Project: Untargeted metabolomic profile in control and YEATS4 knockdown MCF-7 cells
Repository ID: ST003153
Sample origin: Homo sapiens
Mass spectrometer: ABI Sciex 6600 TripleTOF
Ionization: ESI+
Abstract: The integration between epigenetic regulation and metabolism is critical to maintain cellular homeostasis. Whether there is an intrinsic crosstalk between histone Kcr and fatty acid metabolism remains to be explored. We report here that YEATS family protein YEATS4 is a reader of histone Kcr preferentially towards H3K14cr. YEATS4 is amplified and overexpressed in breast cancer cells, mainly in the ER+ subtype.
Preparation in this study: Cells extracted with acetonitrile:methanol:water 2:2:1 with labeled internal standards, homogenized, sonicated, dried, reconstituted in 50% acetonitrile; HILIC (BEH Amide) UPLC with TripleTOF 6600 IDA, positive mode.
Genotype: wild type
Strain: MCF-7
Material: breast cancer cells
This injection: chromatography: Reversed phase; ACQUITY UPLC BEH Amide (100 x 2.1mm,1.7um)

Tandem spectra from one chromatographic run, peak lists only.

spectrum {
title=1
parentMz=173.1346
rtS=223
# Mass|I
41.041|811
42.036|3601
43.056|1289
44.050|2230
45.980|203
46.911|174
47.964|174
49.952|174
50.970|174
52.911|174
55.020|609
56.037|203
59.063|406
64.927|203
69.071|1366
69.991|203
71.062|811
72.082|203
73.070|609
78.027|203
79.055|203
83.001|406
85.085|406
86.098|10000
90.037|203
91.052|406
95.047|203
97.070|203
98.092|203
118.069|811
119.076|609
127.126|811
133.067|203
143.954|203
155.119|203
156.046|203
}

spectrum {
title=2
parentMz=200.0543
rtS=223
# Mass|I
77.040|139
91.056|1094
98.976|1021
113.018|118
117.059|207
118.069|5708
119.076|7002
137.016|226
141.013|258
154.048|10000
}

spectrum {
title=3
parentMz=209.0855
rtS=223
# Mass|I
54.988|137
65.035|137
74.068|137
77.041|410
82.982|137
91.056|959
98.980|1532
102.049|273
103.061|137
104.049|273
113.982|137
117.060|273
118.069|4387
119.078|3867
129.047|137
131.869|117
135.067|117
136.120|117
137.018|410
137.171|117
137.843|117
139.037|117
141.013|273
141.947|117
142.897|117
143.841|117
147.025|117
148.981|117
149.099|117
151.842|117
152.021|117
154.049|10000
167.068|137
167.219|117
194.148|137
196.030|137
}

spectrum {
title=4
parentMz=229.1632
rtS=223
# Mass|I
40.066|701
40.956|701
44.033|701
50.995|701
56.966|1403
69.073|2805
70.065|4124
70.901|701
84.083|701
86.098|10000
94.967|1403
95.913|701
98.037|701
98.961|701
101.000|701
102.094|701
102.930|701
103.102|701
115.967|701
116.074|9932
119.896|701
126.969|701
128.993|701
129.146|701
130.093|1403
133.894|701
138.966|701
142.073|701
146.921|2805
169.105|701
170.036|701
183.101|2103
191.873|701
211.151|701
211.958|701
218.808|701
}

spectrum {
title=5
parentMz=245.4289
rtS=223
# Mass|I
57.070|300
60.081|310
85.030|10000
98.978|105
144.104|157
187.106|130
}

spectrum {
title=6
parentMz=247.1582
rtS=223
# Mass|I
57.071|192
58.073|105
60.082|359
61.086|107
85.032|10000
86.034|3757
145.109|119
}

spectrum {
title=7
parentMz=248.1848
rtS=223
# Mass|I
57.071|523
58.075|109
60.082|609
61.086|181
85.032|10000
86.034|4500
87.036|3848
144.104|109
145.107|145
146.113|181
188.109|109
189.107|145
}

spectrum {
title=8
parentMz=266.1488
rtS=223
# Mass|I
57.035|128
60.082|233
85.032|10000
105.038|571
123.045|214
134.035|248
136.065|328
144.110|164
207.072|186
}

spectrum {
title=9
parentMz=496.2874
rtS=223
# Mass|I
58.089|475
60.086|475
85.029|10000
88.041|1423
104.112|475
105.044|475
106.057|949
123.045|475
130.032|475
134.035|1423
136.057|475
139.117|475
144.110|475
155.021|475
181.166|475
184.083|1423
187.175|475
192.019|475
200.218|475
207.072|475
231.262|475
233.140|475
237.239|475
253.173|475
266.143|475
268.197|475
311.269|7539
318.112|475
324.270|475
342.384|475
353.419|475
381.924|475
389.759|475
391.255|475
402.931|475
413.733|475
}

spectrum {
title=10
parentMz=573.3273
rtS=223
# Mass|I
54.968|1305
95.934|1305
116.861|1305
117.132|1305
141.860|1305
155.023|1305
187.183|1305
221.818|1305
228.275|1305
232.208|1305
239.233|1305
251.280|1305
288.081|1305
294.347|1305
310.890|1305
311.279|3914
313.281|10000
335.100|1305
355.236|1305
356.140|1305
356.984|1305
388.312|1305
401.372|1305
421.513|1118
423.012|1118
430.301|1305
441.781|1305
450.983|1305
452.982|2610
482.966|1305
496.279|1305
513.113|1305
515.733|1305
522.187|1305
529.224|1305
546.797|1305
}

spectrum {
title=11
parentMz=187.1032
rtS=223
# Mass|I
46.064|1405
46.929|703
54.039|703
55.056|2107
56.967|5386
57.071|2810
60.077|703
67.055|703
70.068|703
81.051|2107
83.086|2107
84.084|1405
85.030|10000
86.985|703
88.022|1405
96.048|703
96.891|703
98.982|1405
99.087|703
100.993|2810
104.910|703
105.072|703
105.988|703
108.037|703
109.056|1405
110.949|703
112.974|703
113.098|703
115.005|703
115.891|703
116.006|703
123.056|703
126.109|703
127.962|703
135.059|1405
150.082|1405
}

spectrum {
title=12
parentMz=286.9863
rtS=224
# Mass|I
91.921|933
97.037|467
98.979|933
100.074|467
100.976|467
109.086|467
110.111|467
110.874|467
112.046|467
112.933|467
114.116|467
120.959|467
122.077|467
123.084|467
124.076|467
130.071|467
130.965|467
134.061|467
136.065|467
141.053|467
143.899|467
146.004|467
146.938|467
147.110|467
152.060|933
154.937|7710
156.964|467
157.196|467
167.091|933
172.948|2333
181.132|933
192.982|1400
196.950|6509
198.963|7534
214.966|10000
216.968|933
}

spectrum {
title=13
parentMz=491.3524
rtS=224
# Mass|I
85.034|406
112.931|406
187.096|609
195.977|406
208.783|203
210.959|203
211.147|203
213.021|203
217.011|203
218.108|203
246.177|10000
253.873|203
256.803|203
256.950|203
257.324|203
257.791|203
259.930|203
263.771|203
266.914|203
271.843|203
275.148|203
277.861|203
286.002|203
286.285|203
286.746|203
289.095|203
289.997|203
290.301|203
292.366|203
294.784|406
297.800|203
370.974|406
387.414|406
431.012|406
476.263|406
491.353|406
}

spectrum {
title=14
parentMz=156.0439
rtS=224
# Mass|I
42.004|855
44.068|998
56.968|1996
65.094|855
67.995|855
72.939|998
76.024|998
81.034|998
82.055|1996
83.062|3992
90.055|998
91.058|4988
92.062|998
93.048|1996
95.034|998
96.998|998
104.052|855
104.993|855
105.095|855
110.076|3992
111.054|855
112.003|855
113.083|998
114.078|855
115.920|855
117.062|1996
117.836|855
118.069|10000
119.079|8647
119.902|855
120.066|855
123.949|998
129.063|998
130.928|998
141.074|998
151.863|998
}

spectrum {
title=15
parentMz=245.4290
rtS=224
# Mass|I
57.070|205
60.082|463
85.030|10000
95.029|122
112.053|1930
113.055|493
144.105|236
187.102|171
}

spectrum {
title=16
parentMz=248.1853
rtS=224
# Mass|I
57.069|277
58.076|185
60.083|739
61.088|185
85.031|10000
86.034|5557
87.035|7026
105.082|185
112.058|277
113.057|462
136.067|185
144.109|185
145.111|185
146.115|185
189.115|185
248.186|185
}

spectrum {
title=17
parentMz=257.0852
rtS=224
# Mass|I
60.084|630
70.965|630
71.957|630
82.908|630
85.031|1890
86.039|630
87.040|1260
89.965|630
96.082|630
98.977|10000
105.020|630
109.105|630
112.928|1260
114.006|630
125.003|630
127.110|630
131.833|630
134.822|630
136.829|630
137.034|630
137.851|630
138.030|630
140.919|630
145.099|630
153.055|630
154.060|630
154.938|1260
155.063|630
156.958|630
164.889|630
166.895|630
167.066|630
172.946|630
180.831|630
185.026|1890
211.086|630
}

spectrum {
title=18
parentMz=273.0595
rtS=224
# Mass|I
40.921|5000
41.965|5000
43.015|5000
47.051|5000
56.895|5000
60.916|5000
62.985|5000
72.031|5000
75.030|5000
97.093|5000
98.980|10000
100.018|5000
102.990|5000
127.002|5000
127.954|5000
128.988|5000
145.175|5000
149.099|10000
152.081|5000
154.077|5000
157.994|5000
172.938|5000
176.109|5000
178.169|5000
185.120|5000
187.060|5000
194.110|5000
200.980|10000
202.105|5000
211.077|5000
213.814|10000
216.078|5000
219.068|5000
243.769|5000
249.736|10000
256.110|5000
}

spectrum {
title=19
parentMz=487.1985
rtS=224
# Mass|I
112.055|10000
244.102|813
}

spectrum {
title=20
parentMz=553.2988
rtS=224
# Mass|I
98.984|746
125.997|746
134.035|2238
137.136|746
143.031|746
155.014|2983
158.043|746
176.781|1492
176.890|746
215.903|746
219.217|746
232.986|746
261.150|746
266.086|10000
268.098|746
304.353|746
311.271|3730
311.963|1492
317.063|1492
321.817|746
327.802|746
331.310|746
353.796|746
356.066|746
359.018|746
367.738|746
390.713|746
391.233|746
391.817|746
399.187|746
400.767|746
413.681|746
437.449|746
438.752|746
476.931|746
491.450|746
}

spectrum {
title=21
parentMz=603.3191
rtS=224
# Mass|I
132.826|3333
146.035|3333
155.017|6665
175.154|3333
178.833|3333
199.121|3333
200.783|3333
225.095|3333
235.819|3333
237.105|3333
242.798|3333
259.244|3333
261.139|3333
261.250|3333
268.063|3333
269.238|6665
287.253|6665
300.810|3333
311.274|3333
317.075|3333
318.902|3333
341.328|6665
342.334|3333
343.317|10000
356.708|3333
360.004|3333
361.290|10000
388.741|3333
423.402|3333
429.345|3333
441.267|3333
453.002|3333
453.478|3333
454.056|3333
468.313|3333
494.189|6665
}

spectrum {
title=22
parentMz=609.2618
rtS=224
# Mass|I
77.012|714
105.967|714
112.050|714
161.909|714
166.842|714
182.194|714
191.004|714
196.248|714
212.044|714
261.886|714
269.805|714
280.971|714
287.253|714
287.751|714
290.682|714
293.193|714
299.014|714
300.204|714
311.259|714
321.926|714
335.707|714
343.315|714
348.062|714
351.991|714
361.282|1428
366.357|714
374.172|714
388.317|714
429.185|2856
444.778|714
447.292|714
458.995|714
463.819|714
465.213|2142
479.211|714
609.259|10000
}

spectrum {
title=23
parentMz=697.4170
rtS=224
# Mass|I
51.943|2500
128.056|5000
133.025|2500
184.083|7500
196.236|2500
201.917|2500
221.098|2500
243.852|2500
247.942|2500
280.213|2500
285.024|2500
291.120|2500
291.696|2500
295.909|2500
296.715|2500
342.212|2500
398.048|2500
429.185|2500
433.151|2500
462.727|2500
489.303|2500
496.360|2500
506.705|2500
548.642|2500
564.907|2500
572.320|2500
573.982|2500
576.939|2500
594.331|2500
607.775|2500
609.255|10000
619.447|5000
621.355|2500
621.804|2500
637.993|2500
639.304|5000
}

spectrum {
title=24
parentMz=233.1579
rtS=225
# Mass|I
43.000|440
56.052|440
61.014|440
69.072|880
75.072|440
86.097|10000
87.100|440
94.038|440
102.057|440
109.059|880
109.918|440
123.043|440
127.032|880
147.864|440
149.032|440
150.084|1759
150.991|377
152.093|377
153.183|377
153.986|377
156.958|377
157.067|377
158.043|377
159.103|440
160.954|377
161.173|377
168.059|377
174.060|377
174.899|377
175.124|377
176.839|377
176.991|377
179.957|377
187.090|440
203.217|440
228.872|440
}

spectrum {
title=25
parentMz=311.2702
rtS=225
# Mass|I
55.055|200
57.035|134
67.056|134
69.071|972
71.090|134
79.056|134
81.072|200
83.087|334
93.073|200
94.049|134
95.026|541
97.103|200
107.087|134
109.106|134
112.053|10000
121.104|134
135.119|200
136.088|134
}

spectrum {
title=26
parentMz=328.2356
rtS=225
# Mass|I
50.959|704
56.966|704
59.064|704
70.068|9697
72.085|704
74.928|704
84.912|704
85.077|704
86.097|1407
89.066|704
97.061|704
98.986|1407
116.069|704
123.062|704
127.032|704
135.121|704
138.861|704
154.942|704
167.022|704
169.139|2111
172.069|704
172.951|1407
180.969|704
182.967|704
183.163|1407
185.141|704
192.003|704
196.049|704
196.948|704
198.968|2815
209.123|704
211.151|704
214.964|10000
226.962|1407
238.014|1407
286.979|1407
}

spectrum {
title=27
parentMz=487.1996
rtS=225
# Mass|I
112.054|10000
244.102|712
}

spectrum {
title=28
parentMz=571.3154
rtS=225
# Mass|I
73.907|402
97.106|402
111.081|804
112.059|402
113.061|402
134.033|1608
155.008|402
173.956|402
207.977|402
211.034|402
229.936|402
237.232|804
255.946|402
266.081|8018
268.846|402
281.787|402
303.035|402
311.102|402
311.268|10000
328.222|804
335.140|402
350.697|402
354.417|402
369.148|402
387.140|402
391.227|402
410.409|402
417.241|402
420.970|402
428.340|402
447.345|402
450.985|402
458.998|402
461.256|402
462.143|402
481.021|804
}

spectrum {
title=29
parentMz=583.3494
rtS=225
# Mass|I
42.922|188
57.073|376
67.052|376
71.087|376
83.084|188
95.087|376
97.104|752
98.986|564
111.121|376
121.112|188
127.146|188
137.134|188
153.171|188
155.013|7041
233.022|188
241.881|188
243.032|752
249.260|376
253.297|188
266.241|188
266.833|188
267.281|940
279.968|188
281.725|188
282.705|188
298.096|188
311.273|752
317.075|1070
323.294|376
323.756|188
340.300|188
341.317|10000
411.340|376
421.284|1710
429.350|940
565.347|564
}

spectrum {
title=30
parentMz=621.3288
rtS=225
# Mass|I
121.104|2000
124.079|2000
126.900|2000
137.029|2000
137.172|2000
138.929|2000
155.013|6001
157.013|2000
176.955|2000
203.187|3999
214.067|2000
218.136|2000
229.157|2000
243.025|3999
245.208|2000
246.175|2000
259.241|2000
267.267|2000
269.237|3999
271.761|2000
281.056|2000
287.248|3999
318.277|2000
322.811|2000
323.023|2000
323.266|2000
326.323|2000
335.073|2000
341.320|10000
361.287|3999
428.710|2000
441.266|6001
472.790|3999
489.299|3999
565.304|3999
621.323|9951
}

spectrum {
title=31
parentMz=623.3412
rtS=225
# Mass|I
183.915|332
188.047|332
188.790|332
189.830|332
192.147|332
199.999|332
223.050|663
237.029|332
242.997|332
243.984|332
248.733|332
252.243|332
256.812|332
257.711|332
258.032|332
258.988|332
262.947|332
263.127|332
265.023|663
265.183|332
266.074|332
266.276|332
276.826|332
278.088|332
283.024|1659
284.959|332
363.293|995
408.003|332
443.270|1327
445.507|663
500.941|332
502.030|332
502.956|332
504.549|332
562.991|663
623.346|10000
}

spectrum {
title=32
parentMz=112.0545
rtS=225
# Mass|I
40.021|264
42.036|660
43.031|264
44.006|132
45.006|113
48.047|113
51.010|113
52.021|2842
53.015|132
56.051|113
60.010|113
60.990|113
62.054|113
67.032|3037
67.900|113
68.014|2803
69.048|1355
70.046|264
71.024|396
74.000|132
74.907|113
75.099|113
75.915|113
79.107|113
82.051|132
83.064|132
84.057|132
85.975|113
87.051|113
87.876|113
90.954|113
92.051|113
94.043|2412
95.029|10000
102.854|132
112.054|2009
}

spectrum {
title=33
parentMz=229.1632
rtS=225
# Mass|I
41.041|500
43.914|428
44.051|1000
52.022|428
53.075|428
56.966|1000
58.063|428
67.032|1000
69.071|1000
70.066|6870
77.993|500
81.065|500
83.981|500
86.099|10000
91.057|500
94.043|1000
95.024|2500
98.976|500
100.995|1000
112.051|1500
116.071|5464
128.989|1000
130.093|500
135.975|1000
138.959|500
146.922|1000
156.972|500
158.027|428
158.202|428
166.164|428
180.068|500
182.090|500
183.096|2000
184.104|500
188.084|500
198.097|500
}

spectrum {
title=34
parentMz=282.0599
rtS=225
# Mass|I
43.064|1214
76.927|1214
82.997|1214
88.020|1214
98.979|3643
107.046|1214
110.068|1214
116.072|1214
118.069|1214
122.981|1214
124.085|1214
136.068|2428
137.072|2428
141.096|1214
150.000|1214
150.977|10000
152.069|1214
154.035|1214
168.982|6069
179.179|1214
180.969|1041
183.789|1041
186.925|1041
189.091|1041
190.090|1214
190.961|1041
191.065|1041
191.804|1041
211.142|1214
223.004|1214
229.947|1214
236.043|1214
241.012|1214
244.098|1214
247.038|1214
274.868|1214
}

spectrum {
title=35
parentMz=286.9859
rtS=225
# Mass|I
56.966|946
59.063|1892
81.046|946
90.955|946
98.982|946
102.962|946
110.071|946
112.051|3784
112.925|946
122.080|946
124.148|946
129.171|946
150.972|946
152.062|946
153.185|946
154.938|6191
172.951|1892
179.153|946
180.956|811
181.080|946
196.953|3784
198.026|811
198.962|9639
201.169|811
206.938|811
214.964|10000
216.760|946
216.976|946
226.965|2837
232.968|2837
239.961|946
264.101|946
264.330|1892
265.114|946
278.104|946
282.228|946
}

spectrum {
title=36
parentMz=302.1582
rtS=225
# Mass|I
42.035|284
59.062|10000
70.065|247
85.029|247
112.056|3232
}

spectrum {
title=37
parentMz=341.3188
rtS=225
# Mass|I
46.068|3999
57.074|3999
59.060|10000
66.916|2000
70.065|2000
71.085|2000
76.932|3999
81.069|2000
85.105|3999
95.087|3999
112.056|6001
113.049|2000
125.141|2000
136.067|2000
136.180|2000
150.003|2000
163.875|2000
165.053|2000
166.028|2000
179.002|3999
185.045|2000
199.875|2000
212.990|2000
214.958|2000
221.985|2000
228.228|2000
229.051|2000
234.948|2000
239.992|2000
240.983|2000
243.133|2000
251.019|2000
251.148|2000
258.965|2000
285.738|2000
341.320|7998
}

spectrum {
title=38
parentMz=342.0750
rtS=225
# Mass|I
57.024|492
67.054|492
72.046|984
74.064|492
81.069|492
87.045|984
98.983|984
99.098|984
112.051|3389
113.065|492
150.001|6343
151.972|492
158.968|492
166.991|492
168.021|984
177.985|492
183.003|492
193.027|492
193.957|492
200.999|492
206.026|984
210.025|10000
210.985|1477
214.964|492
221.046|492
222.027|1477
222.991|492
224.048|1969
228.037|492
228.993|1477
237.999|492
241.014|492
253.248|492
259.970|492
272.258|492
282.053|492
}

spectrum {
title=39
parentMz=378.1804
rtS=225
# Mass|I
49.988|3333
70.066|3333
94.966|3333
103.081|3333
112.057|3333
120.084|6665
129.021|3333
131.996|3333
134.029|3333
143.975|3333
150.001|3333
153.107|6665
154.928|3333
155.995|3333
167.957|3333
170.080|3333
179.113|6665
196.837|3333
210.027|10000
222.033|3333
223.136|3333
224.040|6665
228.995|3333
229.110|6665
231.005|3333
234.022|3333
244.016|3333
245.976|3333
251.201|3333
256.967|3333
259.121|3333
281.110|3333
287.954|3333
321.323|3333
336.227|3333
342.149|3333
}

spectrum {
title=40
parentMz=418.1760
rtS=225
# Mass|I
82.016|800
93.977|800
112.053|1600
134.020|800
137.032|800
154.943|800
170.043|1600
175.107|800
184.949|800
193.148|800
198.966|800
226.973|1600
241.903|800
244.975|3201
256.974|2400
261.052|800
261.154|800
267.090|800
271.111|1600
278.109|685
280.924|800
283.895|685
284.227|685
284.905|685
285.275|685
286.979|800
295.215|800
299.123|1600
316.012|800
316.997|10000
317.132|3999
319.301|685
319.911|685
325.098|800
356.182|1600
400.167|2400
}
